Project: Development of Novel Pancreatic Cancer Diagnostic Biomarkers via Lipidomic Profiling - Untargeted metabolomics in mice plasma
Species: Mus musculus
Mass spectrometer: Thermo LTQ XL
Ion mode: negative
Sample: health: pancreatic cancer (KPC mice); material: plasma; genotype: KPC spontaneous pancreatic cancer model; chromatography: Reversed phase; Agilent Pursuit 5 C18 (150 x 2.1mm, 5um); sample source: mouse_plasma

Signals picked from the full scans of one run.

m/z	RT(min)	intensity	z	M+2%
380.4	6.45	1.8e6	1	3
515.4	6.45	1.2e6	1	5
471.4	6.45	3.3e4	-	-
115.4	6.46	4.3e4	-	-
600.5	6.47	4.7e4	-	-
77.2	6.47	3.0e4	-	-
744.6	6.47	3.3e5	1	10
800.5	6.48	6.2e4	1	-
271.2	6.48	5.1e4	-	-
698.6	6.48	4.8e4	-	-
850.6	6.54	2.8e4	-	-
173.1	6.56	3.2e4	-	-
243.2	6.56	2.2e4	-	-
271.2	6.57	2.1e4	-	-
229.1	6.57	2.1e4	-	-
257.2	6.58	2.3e4	-	-
465.3	6.60	2.2e4	-	-
299.3	6.60	2.1e4	-	-
826.6	6.64	7.9e4	1	-
250.1	6.64	7.3e4	-	-
171.0	6.64	2.0e4	-	-
423.3	6.67	2.9e4	-	-
487.4	6.68	2.1e4	-	-
193.0	6.70	3.3e4	-	-
160.9	6.70	2.9e4	-	-
299.3	6.71	2.2e4	-	-
153.0	6.71	1.8e4	-	-
285.2	6.72	1.9e4	-	-
271.2	6.72	1.9e4	-	-
313.3	6.72	1.7e4	-	-
747.6	6.73	1.2e5	1	-
659.5	6.73	2.0e4	-	-
187.0	6.82	1.0e5	-	-
175.0	6.82	7.9e4	-	-
207.0	6.82	3.4e4	-	-
103.0	6.84	1.7e5	-	-
513.3	6.84	6.2e4	-	-
851.6	6.84	2.8e4	-	-
153.0	6.84	2.2e4	-	-
138.0	6.84	2.0e4	-	-
539.3	6.85	3.0e4	-	-
850.6	6.88	5.1e4	-	-
115.3	6.88	3.6e4	-	-
327.2	6.88	3.5e4	-	-
77.2	6.88	2.5e4	-	-
115.4	6.88	2.5e4	-	-
93.4	6.88	2.2e4	-	-
106.1	6.88	2.0e4	-	-
762.5	6.89	1.9e5	1	-
153.0	6.93	1.9e4	-	-
582.5	6.94	2.5e5	1	-
826.6	6.94	7.6e4	1	-
356.3	6.94	3.1e4	-	-
536.5	6.94	2.6e4	-	-
138.0	6.94	2.0e4	-	-
111.0	6.95	4.6e4	-	-
171.0	6.96	1.6e4	-	-
738.5	7.01	8.2e4	1	-
303.2	7.01	2.1e4	-	-
802.6	7.06	8.5e4	1	-
764.5	7.12	4.4e4	1	-
714.5	7.17	8.5e4	1	-
279.2	7.17	1.8e4	-	-
828.6	7.24	5.6e4	1	-
115.3	7.25	2.3e4	-	-
187.0	7.27	1.1e5	-	-
175.0	7.27	1.1e5	-	-
207.0	7.27	4.5e4	-	-
584.5	7.29	7.9e4	-	-
160.9	7.29	6.4e4	-	-
193.0	7.29	5.6e4	-	-
138.0	7.29	3.8e4	-	-
521.3	7.33	2.3e5	-	-
740.5	7.33	1.8e5	-	-
355.3	7.33	9.6e4	-	-
411.4	7.34	1.5e5	-	-
369.3	7.35	7.6e4	-	-
113.0	7.36	2.3e5	-	-
229.2	7.36	8.9e4	-	-
772.5	7.36	1.9e5	-	-
496.3	7.36	1.7e5	-	-
299.3	7.36	1.5e5	-	-
285.2	7.36	1.3e5	-	-
439.4	7.36	1.1e5	-	-
243.2	7.36	1.1e5	-	-
271.2	7.36	1.1e5	-	-
327.3	7.37	1.4e5	-	-
722.5	7.41	1.7e6	1	12
469.3	7.41	9.3e5	1	-
495.3	7.41	5.5e5	-	-
115.3	7.41	2.6e5	-	-
764.5	7.41	2.4e5	-	-
77.2	7.41	1.9e5	-	-
303.2	7.41	1.8e5	-	-
115.3	7.41	1.8e5	-	-
93.4	7.41	1.7e5	-	-
77.2	7.41	1.6e5	-	-
103.0	7.42	1.9e5	-	-
515.4	7.43	1.6e5	-	-
215.0	7.43	1.5e5	-	-
453.4	7.43	1.2e5	-	-
748.5	7.45	4.2e5	1	-
313.3	7.45	1.3e5	-	-
341.3	7.45	1.3e5	-	-
257.2	7.45	1.1e5	-	-
146.0	7.46	1.6e5	-	-
106.1	7.46	1.1e5	-	-
173.0	7.47	3.8e5	-	-
160.9	7.47	8.9e4	-	-
193.0	7.47	7.6e4	-	-
113.0	7.57	3.5e4	-	-
812.6	7.58	3.1e4	-	-
106.1	7.58	2.5e4	-	-
201.1	7.58	2.2e4	-	-
669.6	7.58	2.2e4	-	-
816.6	7.60	3.4e4	-	-
173.1	7.60	3.4e4	-	-
138.0	7.60	2.6e4	-	-
175.0	7.67	9.1e4	-	-
255.2	7.67	2.3e4	-	-
187.0	7.68	1.0e5	-	-
778.6	7.68	3.3e4	-	-
207.0	7.69	3.6e4	-	-
878.6	7.70	1.9e4	-	-
805.6	7.78	3.2e4	-	-
790.5	7.78	1.7e4	-	-
804.6	7.83	6.8e4	-	-
160.9	7.84	1.3e4	-	-
103.0	7.85	1.8e5	-	-
138.0	7.85	2.1e4	-	-
153.0	7.85	1.5e4	-	-
115.3	7.86	2.4e4	-	-
854.6	7.95	5.1e4	1	-
572.4	7.95	2.4e4	-	-
495.3	7.97	1.1e5	1	-
766.5	7.97	8.2e4	1	-
360.3	7.97	4.2e4	-	-
303.2	7.97	1.7e4	-	-
742.5	8.16	7.9e4	1	-
279.2	8.16	1.7e4	-	-
138.0	8.18	1.7e4	-	-
207.0	8.22	3.3e4	-	-
187.0	8.23	1.0e5	-	-
175.0	8.23	8.8e4	-	-
160.9	8.24	3.1e4	-	-
201.0	8.24	2.1e4	-	-
830.6	8.25	8.4e4	1	-
193.0	8.25	3.5e4	-	-
115.3	8.25	2.8e4	-	-
774.5	8.25	2.7e4	-	-
138.0	8.27	2.4e4	-	-
229.2	8.32	3.3e4	-	-
299.3	8.32	3.0e4	-	-
257.2	8.32	3.0e4	-	-
271.2	8.32	3.0e4	-	-
327.3	8.32	2.4e4	-	-
656.6	8.33	4.7e4	-	-
115.3	8.33	3.7e4	-	-
285.2	8.33	3.0e4	-	-
239.1	8.33	2.8e4	-	-
201.1	8.33	2.7e4	-	-
313.3	8.33	2.5e4	-	-
115.3	8.34	4.9e4	-	-
77.2	8.34	3.3e4	-	-
93.4	8.34	3.2e4	-	-
187.1	8.34	2.9e4	-	-
243.2	8.34	2.8e4	-	-
106.1	8.34	2.8e4	-	-
139.0	8.35	2.4e4	-	-
157.0	8.36	2.7e4	-	-
750.5	8.46	6.8e4	1	-
856.6	8.46	5.4e4	1	-
103.0	8.46	4.6e4	-	-
193.0	8.46	3.8e4	-	-
160.9	8.49	3.7e4	-	-
115.3	8.53	4.1e4	-	-
543.5	8.54	6.9e4	1	-
229.1	8.54	2.8e4	-	-
609.6	8.55	3.4e4	-	-
852.7	8.62	7.3e4	1	-
115.3	8.62	4.3e4	-	-
77.2	8.62	2.9e4	-	-
139.0	8.62	2.8e4	-	-
93.4	8.62	2.7e4	-	-
138.0	8.62	2.6e4	-	-
106.1	8.62	2.5e4	-	-
201.1	8.63	2.8e4	-	-
113.0	8.68	1.9e5	-	-
249.0	8.70	3.5e4	-	-
181.0	8.71	2.8e4	-	-
115.4	8.75	4.9e4	-	-
229.1	8.75	2.9e4	-	-
106.1	8.75	2.8e4	-	-
844.6	8.77	3.3e4	-	-
299.3	8.77	2.0e4	-	-
145.1	8.78	2.6e4	-	-
157.0	8.82	4.8e4	-	-
159.0	8.83	2.2e4	-	-
131.1	8.83	2.0e4	-	-
155.0	8.84	2.5e4	-	-
